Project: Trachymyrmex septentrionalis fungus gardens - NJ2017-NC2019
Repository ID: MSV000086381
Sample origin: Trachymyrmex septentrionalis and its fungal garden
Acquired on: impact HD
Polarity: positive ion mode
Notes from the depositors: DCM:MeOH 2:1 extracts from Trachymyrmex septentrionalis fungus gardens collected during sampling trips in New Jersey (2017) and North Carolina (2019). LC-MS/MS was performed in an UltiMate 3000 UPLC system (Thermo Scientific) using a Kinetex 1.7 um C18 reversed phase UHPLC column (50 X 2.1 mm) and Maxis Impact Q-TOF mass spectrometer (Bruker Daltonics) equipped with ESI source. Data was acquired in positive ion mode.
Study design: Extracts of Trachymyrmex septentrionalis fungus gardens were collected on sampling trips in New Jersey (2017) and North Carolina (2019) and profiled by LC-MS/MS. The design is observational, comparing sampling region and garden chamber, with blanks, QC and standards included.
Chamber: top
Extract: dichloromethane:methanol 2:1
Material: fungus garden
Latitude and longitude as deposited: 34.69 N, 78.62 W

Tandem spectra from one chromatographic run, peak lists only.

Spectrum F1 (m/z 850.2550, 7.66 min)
223.0486  21
281.0379  9
284.9993  16
297.0697  9
299.0510  37
341.0093  9
355.0612  100
356.0613  35
357.0587  17
359.0197  38
371.0926  33
372.0953  12
429.0835  18
430.0847  10

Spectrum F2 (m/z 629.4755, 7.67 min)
95.0580  6
223.0477  12
266.9867  8
277.2037  6
299.0537  7
313.2608  10
317.1991  27
318.1985  12
319.2161  15
355.0671  13
411.3577  11
626.4827  12
627.4950  98
629.4802  100

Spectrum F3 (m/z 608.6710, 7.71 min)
165.0717  3
282.3036  2
296.3199  22
297.3226  5
352.3844  20
353.3896  6
439.2008  3
495.2583  3
496.2630  2
590.6626  6
591.6647  2
605.4584  3
606.4824  2
608.6710  100

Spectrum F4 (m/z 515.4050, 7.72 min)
256.2508  5
257.2534  2
283.2502  5
481.3597  3
483.3779  55
484.3806  22
512.4999  4
513.3896  7
513.5099  2
515.4050  100

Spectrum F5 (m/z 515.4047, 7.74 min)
256.2507  4
283.2525  3
483.3774  69
484.3820  26
485.3843  3
513.4142  3
515.4049  100

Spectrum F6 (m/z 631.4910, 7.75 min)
109.0745  2
195.1182  2
313.2634  6
314.2693  2
319.2132  8
320.2176  3
321.2336  2
355.0643  2
375.2449  4
377.2585  2
628.5021  2
629.3739  38
629.5111  6
631.4901  100

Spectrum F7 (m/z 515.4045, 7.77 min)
283.2523  2
483.3777  68
484.3814  22
485.3857  3
512.5015  2
515.4042  100

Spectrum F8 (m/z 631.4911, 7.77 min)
313.2630  4
319.2133  11
320.2190  3
321.2327  2
375.2440  5
629.3740  64
629.4792  5
629.5483  3
631.4908  100

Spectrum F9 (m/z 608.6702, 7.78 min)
165.0702  4
296.3196  24
297.3228  5
313.2639  5
352.3866  18
353.3888  6
439.1980  6
495.2619  11
496.2686  5
590.6618  7
591.6630  5
605.4712  4
606.4794  3
608.6714  100

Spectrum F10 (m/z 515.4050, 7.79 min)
483.3769  63
484.3809  23
485.3826  3
515.4043  100

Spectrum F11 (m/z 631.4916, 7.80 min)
195.1208  2
313.2626  3
319.2133  13
320.2174  3
375.2435  7
376.2480  2
629.3715  52
629.5049  2
631.4915  100

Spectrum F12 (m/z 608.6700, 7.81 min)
296.3208  20
297.3230  6
313.2622  6
352.3856  16
353.3889  4
439.2002  7
495.2621  7
496.2697  3
551.3304  3
590.6577  5
591.4945  3
591.6650  4
606.4709  3
608.6706  100

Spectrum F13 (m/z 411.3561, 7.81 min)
81.0399  10
121.0777  12
123.0920  10
135.0925  12
145.0795  9
147.0942  11
157.0813  13
159.0940  15
163.0903  9
163.1272  13
175.0934  14
368.3806  26
393.3425  9
411.3553  100

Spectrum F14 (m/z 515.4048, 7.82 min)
483.3772  68
484.3803  22
485.3832  4
515.4045  100

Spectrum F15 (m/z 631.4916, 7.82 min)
313.2649  3
314.2721  1
319.2156  17
320.2180  5
321.2302  1
375.2419  7
474.3056  3
475.3117  1
530.3771  1
586.4398  2
629.3728  32
629.4520  2
629.5128  3
631.4911  100

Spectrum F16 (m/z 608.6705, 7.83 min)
296.3193  21
297.3233  4
313.2626  4
352.3841  21
353.3864  5
356.3825  3
439.2013  2
495.2650  4
590.6580  6
591.4913  2
591.6667  3
605.4756  2
606.4738  3
608.6697  100

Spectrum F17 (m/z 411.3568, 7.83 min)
81.0395  9
95.0567  10
109.0751  9
135.0946  13
147.0585  8
149.1102  13
157.0792  12
161.0748  24
163.0891  10
173.1124  9
175.0923  14
275.2587  11
393.3475  12
411.3553  100

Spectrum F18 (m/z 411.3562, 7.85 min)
83.0541  9
95.0558  13
107.0591  9
109.0738  8
123.0901  8
135.0929  11
159.0956  8
161.0738  14
163.0903  9
163.1263  15
175.0919  11
275.2608  9
409.2182  7
411.3563  100

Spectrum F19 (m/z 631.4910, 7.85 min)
123.0174  2
313.2644  3
319.2145  26
320.2170  6
375.2438  10
376.2488  2
474.3084  5
530.3712  3
586.4378  3
628.5270  2
629.3690  4
629.4315  2
629.4979  4
631.4900  100

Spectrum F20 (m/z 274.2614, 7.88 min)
88.0479  5
100.0479  5
106.0622  8
212.2231  6
254.2304  13
256.2491  14
274.2610  100

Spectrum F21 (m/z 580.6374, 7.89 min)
209.0996  3
268.2892  9
296.3200  21
300.3156  5
324.3531  12
328.3450  4
352.3829  4
411.3552  4
474.3024  3
562.6265  8
577.4601  4
578.4727  5
578.6577  10
580.6377  100

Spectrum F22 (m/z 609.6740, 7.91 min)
105.0407  3
195.0817  6
296.3195  38
297.3235  7
300.3188  4
352.3860  45
353.3876  8
590.6628  19
591.6649  6
606.4963  4
607.2898  4
607.4813  6
607.5115  7
609.6725  100

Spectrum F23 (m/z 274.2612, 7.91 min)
148.0637  5
212.2226  6
230.2323  6
254.2346  19
256.2496  12
274.2609  100

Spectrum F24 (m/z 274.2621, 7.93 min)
88.0460  5
106.0600  9
254.2321  10
256.2511  14
257.2514  5
272.2414  8
274.2615  100

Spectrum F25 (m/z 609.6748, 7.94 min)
296.3193  47
297.3224  10
300.3135  7
338.3727  6
352.3838  45
353.3888  15
393.3423  4
411.3591  5
590.6569  12
591.6638  7
607.2986  4
607.4587  5
607.4918  6
609.6736  100

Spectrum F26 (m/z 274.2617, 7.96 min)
70.0328  6
88.0443  7
106.0573  13
212.2197  6
230.2310  5
254.2330  11
256.2492  18
274.2618  100

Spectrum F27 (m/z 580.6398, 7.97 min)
268.2928  7
269.2904  4
296.3216  18
297.3232  5
324.3521  23
325.3585  7
353.4083  3
410.3698  5
562.6325  7
563.6326  3
577.4647  5
578.4609  3
578.6541  8
580.6391  100

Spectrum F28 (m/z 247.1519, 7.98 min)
107.0333  9
124.0614  100
125.0630  7
148.0643  23
165.0921  11
189.0953  4

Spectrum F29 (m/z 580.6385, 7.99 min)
123.0178  3
268.2877  10
296.3208  20
324.3524  12
352.3870  5
353.3865  5
562.6313  8
563.6290  7
577.4485  4
578.4423  3
578.5074  4
578.5834  4
578.6591  7
580.6382  100

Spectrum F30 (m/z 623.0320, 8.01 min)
289.9319  7
331.9444  10
351.9509  9
393.9639  24
413.9697  15
415.9658  13
455.9836  21
457.9777  8
475.9917  23
477.9858  36
540.0037  97
541.0051  10
558.0162  29
623.0315  100

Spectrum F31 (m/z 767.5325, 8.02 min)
313.2668  3
467.2970  3
483.2802  3
511.2869  25
512.2899  5
591.5005  5
592.5021  3
610.4644  3
665.4758  2
764.5870  7
765.4121  3
765.4896  3
765.5898  9
767.5308  100

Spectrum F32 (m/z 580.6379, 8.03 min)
123.0144  4
268.2890  11
296.3179  24
324.3518  22
325.3557  5
352.3844  5
562.6293  11
563.6288  5
577.3864  6
578.3693  4
578.4969  7
578.5988  5
578.6602  10
580.6375  100

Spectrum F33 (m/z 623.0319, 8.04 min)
289.9339  7
331.9446  11
351.9555  7
393.9644  24
413.9715  13
415.9654  12
455.9816  16
475.9888  22
477.9835  31
540.0039  84
541.0080  11
558.0149  34
620.7055  6
623.0307  100

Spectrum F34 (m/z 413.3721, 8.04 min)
95.0562  8
97.0355  100
107.0582  8
109.0372  84
109.0742  10
119.0585  8
123.0533  11
145.0768  14
147.0923  10
159.0961  12
163.0917  11
395.3579  17
411.3571  9
413.3723  66

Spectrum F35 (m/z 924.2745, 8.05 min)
223.0483  19
284.9976  16
299.0506  35
300.0517  11
355.0610  100
356.0616  27
357.0597  18
359.0204  37
360.0212  17
371.0937  40
372.0941  19
373.0895  11
429.0830  38
445.1144  17

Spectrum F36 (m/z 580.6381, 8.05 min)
268.2900  5
296.3191  16
297.3223  3
300.3214  3
324.3523  16
325.3515  9
328.3406  3
352.3878  6
410.3742  5
562.6229  14
563.6291  3
577.4567  4
578.6600  11
580.6379  100

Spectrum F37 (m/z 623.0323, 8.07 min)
289.9306  8
331.9413  9
351.9494  7
393.9642  14
413.9700  11
415.9666  9
455.9831  19
457.9782  7
475.9893  13
477.9859  29
540.0049  79
541.0088  10
558.0134  26
623.0315  100

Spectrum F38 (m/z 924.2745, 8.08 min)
223.0481  17
284.9971  17
299.0497  33
355.0614  100
356.0620  37
357.0583  20
359.0202  34
360.0211  11
361.0163  11
371.0926  45
372.0948  18
429.0821  34
430.0851  14
445.1135  14

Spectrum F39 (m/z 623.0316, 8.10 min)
331.9438  7
351.9512  6
393.9661  16
413.9729  11
415.9653  11
455.9844  13
457.9798  5
475.9901  15
477.9858  29
540.0046  86
541.0074  11
558.0151  28
620.7050  7
623.0313  100

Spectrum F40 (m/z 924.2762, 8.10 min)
223.0497  21
285.0006  16
299.0525  24
341.0074  12
355.0613  100
356.0641  44
357.0617  24
359.0204  30
371.0921  38
372.0949  13
429.0837  34
430.0852  12
920.5691  14
921.5625  22

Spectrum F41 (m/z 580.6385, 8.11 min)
268.2884  7
296.3212  23
300.3181  5
324.3518  20
328.3432  2
335.1796  3
352.3861  5
393.3449  3
562.6235  7
577.3710  3
577.4490  5
578.6105  3
578.6625  15
580.6374  100

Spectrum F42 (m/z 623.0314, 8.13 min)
291.9287  7
331.9422  12
351.9489  10
393.9617  19
413.9723  11
415.9663  10
455.9814  21
475.9917  16
477.9866  42
540.0031  88
541.0072  9
558.0157  29
620.7096  7
623.0313  100

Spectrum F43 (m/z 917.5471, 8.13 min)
474.2046  15
533.2148  25
534.2264  56
535.2253  29
589.2435  40
593.2733  21
594.2774  19
620.2649  57
621.2634  27
622.2725  15
899.5372  25
900.5438  31
901.5497  22
917.5474  100

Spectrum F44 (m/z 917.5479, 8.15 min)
474.2062  16
506.2308  18
533.2159  18
534.2231  51
535.2266  25
589.2419  47
593.2723  27
620.2624  57
621.2682  21
899.5336  20
900.5432  26
901.5475  19
902.5591  13
917.5474  100

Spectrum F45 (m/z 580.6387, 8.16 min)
223.0806  4
237.0977  3
268.2914  4
296.3189  27
324.3540  16
325.3595  5
352.3870  10
353.3977  4
393.3383  3
562.6274  10
563.6288  6
577.4852  5
578.6568  10
580.6382  100

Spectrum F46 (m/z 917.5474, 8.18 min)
506.2253  12
529.2267  14
533.2169  16
534.2249  44
535.2319  17
589.2437  55
590.2474  20
591.2585  13
620.2592  47
621.2677  23
675.2843  15
899.5387  14
900.5419  21
917.5480  100

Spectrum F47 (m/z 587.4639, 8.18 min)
109.0728  4
210.1004  4
331.2159  45
332.2182  6
333.2326  4
487.3985  4
558.0190  11
567.5443  4
584.4861  5
584.6061  5
585.4500  37
587.4628  100

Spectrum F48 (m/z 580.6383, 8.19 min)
123.0153  3
268.2868  12
282.2988  3
296.3206  13
297.3232  5
324.3515  17
325.3534  7
352.3864  6
562.6342  5
577.4733  3
578.4588  3
578.5800  5
578.6606  6
580.6377  100

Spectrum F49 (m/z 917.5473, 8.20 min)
474.2031  17
529.2220  30
533.2165  26
534.2225  58
535.2265  26
561.2483  14
589.2413  82
590.2481  35
620.2635  57
621.2659  28
675.2817  19
899.5347  17
900.5450  26
917.5457  100

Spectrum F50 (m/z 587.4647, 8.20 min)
235.1199  3
331.2156  52
332.2207  13
558.0148  6
566.5406  4
584.5024  5
585.3074  4
585.4512  32
587.4637  100

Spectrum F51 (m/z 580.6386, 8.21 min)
177.0717  3
268.2872  16
269.2898  3
296.3205  19
297.3242  4
324.3529  25
325.3600  6
352.3856  8
410.3657  3
562.6259  10
563.6305  5
578.5826  3
578.6573  8
580.6385  100

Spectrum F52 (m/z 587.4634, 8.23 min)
209.0984  5
311.2820  4
331.2155  59
332.2192  17
333.2203  3
475.9889  2
558.0279  3
584.4939  4
585.4432  14
585.4841  11
587.4649  100

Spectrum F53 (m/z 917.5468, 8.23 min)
501.2213  9
529.2227  35
530.2276  10
534.2253  19
561.2538  10
589.2432  100
590.2454  58
591.2523  18
620.2667  15
675.2801  34
676.2852  14
899.5449  9
900.5499  10
917.5454  64

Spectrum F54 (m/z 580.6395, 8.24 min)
268.2856  11
296.3182  12
297.3240  7
310.3017  3
324.3551  17
325.3548  6
352.3835  5
562.6249  11
563.6357  5
577.3037  3
577.4725  3
578.5851  5
578.6668  10
580.6378  100

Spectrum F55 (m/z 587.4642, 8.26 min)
209.0977  3
331.2152  63
332.2200  15
558.0100  2
584.5098  4
585.3361  2
585.4891  6
587.4639  100

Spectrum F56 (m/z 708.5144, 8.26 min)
439.1997  12
440.2039  7
495.2635  92
496.2667  32
551.3286  94
552.3306  46
607.3920  100
608.3927  47
609.3975  9
663.4557  65
664.4576  32
665.4637  11
705.5639  8
706.5654  9

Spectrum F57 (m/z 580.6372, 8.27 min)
81.0393  3
122.0706  5
268.2839  4
296.3207  24
297.3221  7
324.3530  8
352.3877  11
353.3988  3
562.6260  7
564.4762  3
577.3316  3
578.4856  4
578.6600  7
580.6368  100

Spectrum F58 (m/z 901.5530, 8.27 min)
519.2428  3
589.2449  8
590.2516  3
591.2528  3
593.2713  4
606.2830  4
607.2745  3
661.3052  5
663.2856  3
841.5325  8
869.5279  4
885.5666  7
886.5639  6
901.5521  100

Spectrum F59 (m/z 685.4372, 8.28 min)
685.3249  1
685.4369  100

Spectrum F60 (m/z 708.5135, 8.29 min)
439.1987  13
440.2024  6
495.2635  82
496.2663  27
497.2673  6
551.3263  100
552.3298  36
553.3350  7
607.3903  96
608.3958  41
609.3972  8
663.4542  67
664.4579  31
665.4625  7

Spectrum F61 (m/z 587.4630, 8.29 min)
235.1141  3
279.2263  2
315.1837  2
331.2151  63
332.2225  15
558.0168  4
584.5060  2
585.4061  4
585.4982  6
587.4649  100

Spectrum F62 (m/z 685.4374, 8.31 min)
685.4374  100

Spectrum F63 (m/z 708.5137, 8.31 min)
439.1985  17
440.2019  4
495.2632  84
496.2663  26
497.2695  6
551.3270  100
552.3304  37
553.3322  6
607.3902  90
608.3942  41
609.3976  8
663.4543  63
664.4561  31
665.4617  7

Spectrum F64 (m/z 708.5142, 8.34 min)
439.1986  15
440.2034  5
495.2634  84
496.2670  27
497.2722  5
551.3271  100
552.3322  39
553.3317  7
607.3915  90
608.3961  35
609.3961  8
663.4543  64
664.4560  33
665.4612  7

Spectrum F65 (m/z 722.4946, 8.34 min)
439.1979  3
495.2630  15
496.2663  5
551.3271  15
552.3311  7
607.3909  12
608.3947  6
663.4548  8
664.4587  4
685.4371  100
686.4408  30

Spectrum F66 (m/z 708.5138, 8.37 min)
439.1989  14
440.2012  4
495.2629  82
496.2659  27
497.2686  5
551.3271  100
552.3296  35
553.3341  6
607.3904  90
608.3947  38
609.3981  7
663.4545  67
664.4579  36
665.4611  8

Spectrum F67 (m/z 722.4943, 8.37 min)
495.2634  15
496.2662  5
551.3271  16
552.3306  6
607.3911  14
608.3939  6
663.4544  9
664.4576  4
685.4373  100
686.4414  29

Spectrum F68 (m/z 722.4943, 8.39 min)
439.1985  4
495.2632  18
496.2667  6
551.3274  18
552.3308  7
607.3919  16
608.3950  7
663.4540  10
664.4587  5
685.4374  100
686.4407  30

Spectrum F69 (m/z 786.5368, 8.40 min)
122.0713  4
124.0615  100
125.0621  11
495.2629  21
496.2677  8
551.3270  30
552.3307  11
607.3906  28
608.3953  14
663.4543  24
664.4573  11

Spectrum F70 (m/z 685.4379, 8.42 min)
685.4377  100

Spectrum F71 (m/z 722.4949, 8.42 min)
439.1996  3
495.2636  20
496.2669  7
551.3273  23
552.3301  9
607.3913  20
608.3942  9
663.4551  13
664.4581  7
685.4376  100
686.4411  28

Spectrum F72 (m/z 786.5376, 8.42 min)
123.0659  3
124.0615  100
125.0622  8
439.1982  4
495.2638  20
496.2664  7
551.3272  33
552.3313  14
607.3922  34
608.3946  15
609.3964  3
663.4542  24
664.4584  14
665.4647  3

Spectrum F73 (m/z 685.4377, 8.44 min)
685.4378  100

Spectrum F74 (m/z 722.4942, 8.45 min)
439.1996  4
495.2635  23
496.2678  8
551.3275  26
552.3316  10
607.3909  22
608.3945  9
663.4543  14
664.4582  7
685.4377  100
686.4420  29

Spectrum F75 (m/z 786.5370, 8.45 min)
122.0709  3
123.0669  3
124.0615  100
125.0622  9
439.1997  3
495.2628  27
496.2666  7
551.3275  36
552.3311  12
607.3909  32
608.3940  17
609.3990  3
663.4551  22
664.4576  12

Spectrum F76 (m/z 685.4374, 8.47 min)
685.4372  100

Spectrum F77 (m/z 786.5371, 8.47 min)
122.0709  5
123.0667  3
124.0615  100
125.0626  8
439.1989  3
495.2628  26
496.2662  7
551.3262  32
552.3300  13
607.3896  31
608.3939  14
609.3978  4
663.4539  25
664.4593  11

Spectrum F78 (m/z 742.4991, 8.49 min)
80.0177  27
80.9161  5
83.0301  32
439.1987  7
495.2640  35
496.2654  6
551.3250  35
607.3928  33
608.3895  13
663.4530  17
664.4491  7
685.4359  100
686.4428  35
687.4410  7

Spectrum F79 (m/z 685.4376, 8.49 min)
685.4372  100

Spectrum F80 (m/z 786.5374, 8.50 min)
124.0614  100
125.0623  7
439.1966  3
495.2621  24
496.2669  8
551.3265  30
552.3292  10
607.3909  26
608.3930  12
663.4549  21
664.4573  10

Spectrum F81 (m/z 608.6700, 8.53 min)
296.3203  24
297.3250  5
300.3163  3
324.3532  2
352.3854  19
353.3878  6
356.3812  2
590.6628  7
591.6649  2
605.4150  2
605.4933  1
606.4301  2
606.6797  1
608.6694  100

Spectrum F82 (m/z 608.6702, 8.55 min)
123.0188  1
282.2991  1
296.3192  18
297.3218  3
300.3145  1
324.3497  1
338.3746  2
352.3853  19
353.3889  5
356.3801  3
590.6602  5
591.6572  4
606.6556  2
608.6705  100

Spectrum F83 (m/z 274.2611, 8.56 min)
88.0447  19
106.0576  10
256.2495  29
257.2499  5
274.2614  100

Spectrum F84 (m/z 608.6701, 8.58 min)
296.3210  17
297.3240  4
300.3141  3
324.3566  2
352.3855  18
353.3908  7
356.3791  3
357.3805  1
590.6616  6
591.6602  2
605.4205  2
605.5053  2
606.4221  2
608.6715  100

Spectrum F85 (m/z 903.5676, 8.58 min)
515.2383  20
520.2429  15
575.2677  49
576.2645  23
593.2819  11
660.2953  10
661.3044  100
662.3059  34
885.5613  14
886.5652  14
899.5395  13
900.5424  31
901.5506  29
903.5694  91

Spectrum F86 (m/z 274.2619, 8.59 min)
70.0326  7
88.0456  7
102.0633  6
212.2155  6
230.1252  6
230.2328  5
254.2326  8
256.2520  26
272.2514  8
274.2620  100

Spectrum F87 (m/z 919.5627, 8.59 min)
506.2691  12
535.2326  9
536.2414  11
563.2621  14
578.2870  31
591.2601  21
604.2678  13
622.2800  38
623.2846  15
651.2828  12
901.5478  20
902.5518  19
917.5511  9
919.5610  100

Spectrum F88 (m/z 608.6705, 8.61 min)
296.3206  20
297.3223  4
300.3141  2
301.3189  2
324.3488  1
352.3873  16
353.3897  7
356.3829  4
590.6660  5
591.6676  4
592.6766  2
606.3981  1
606.4402  1
608.6693  100

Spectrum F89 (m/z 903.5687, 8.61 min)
515.2415  21
520.2471  14
521.2470  12
575.2650  43
576.2660  25
606.2844  15
661.3047  85
662.3038  34
663.3074  12
885.5502  21
886.5566  16
900.5383  16
901.5461  19
903.5657  100

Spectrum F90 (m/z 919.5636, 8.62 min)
477.2630  13
506.2652  10
535.2324  10
563.2661  14
564.2709  9
578.2881  25
579.2885  13
591.2576  26
592.2627  11
622.2782  27
901.5530  18
902.5539  17
903.5645  9
919.5646  100

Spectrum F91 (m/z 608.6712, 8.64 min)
282.3038  2
296.3201  21
297.3232  5
300.3153  1
324.3529  2
352.3855  14
353.3920  3
356.3820  2
590.6600  5
591.6655  2
592.6688  2
605.4257  1
606.6954  1
608.6710  100
